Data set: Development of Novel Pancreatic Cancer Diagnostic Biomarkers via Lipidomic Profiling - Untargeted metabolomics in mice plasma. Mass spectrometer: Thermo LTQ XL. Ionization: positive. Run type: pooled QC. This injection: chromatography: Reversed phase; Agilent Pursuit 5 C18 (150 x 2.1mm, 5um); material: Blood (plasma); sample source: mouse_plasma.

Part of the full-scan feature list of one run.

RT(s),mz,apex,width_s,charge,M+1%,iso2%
20,152.946,3.6e5,13,-,-,-
39,152.946,3.0e5,13,-,-,-
54,280.161,3.2e5,6,-,-,-
57,205.085,4.6e5,55,-,-,-
57,302.143,3.8e5,8,-,-,-
57,152.946,3.4e5,5,-,-,-
60,115.209,2.7e5,5,-,-,-
61,195.035,4.5e5,4,-,-,-
68,216.922,1.4e6,12,-,-,-
70,203.051,1.4e7,10,1,7,-
71,158.963,2.6e6,12,-,-,-
71,140.067,4.0e6,10,-,-,-
71,219.025,2.2e6,12,-,-,-
71,118.086,2.2e6,16,-,-,-
71,83.046,2.1e6,11,-,-,-
72,261.129,5.4e6,12,-,-,-
72,301.140,4.1e6,15,-,-,-
72,226.950,2.5e6,10,-,-,-
72,281.171,1.8e6,14,-,-,-
72,90.976,1.7e6,11,-,-,-
72,104.106,8.5e5,7,-,-,-
73,115.036,1.1e6,8,-,-,-
74,217.103,3.3e6,8,-,-,-
75,157.083,1.9e6,17,-,-,-
75,135.002,3.0e6,10,-,-,-
75,270.977,1.3e6,5,-,-,-
76,231.119,8.5e5,3,-,-,-
76,275.145,8.0e5,2,-,-,-
78,132.101,6.2e6,15,-,-,-
78,166.085,2.0e6,12,-,-,-
79,333.187,1.2e6,5,-,-,-
79,289.161,1.1e6,5,-,-,-
79,245.135,1.1e6,4,-,-,-
80,273.066,1.6e6,5,-,-,-
80,347.202,9.5e5,2,-,-,-
81,303.176,7.7e5,2,-,-,-
82,251.084,1.2e6,6,-,-,-
87,275.081,9.4e5,4,-,-,-
87,149.022,7.1e5,4,-,-,-
87,253.099,1.6e6,7,-,-,-
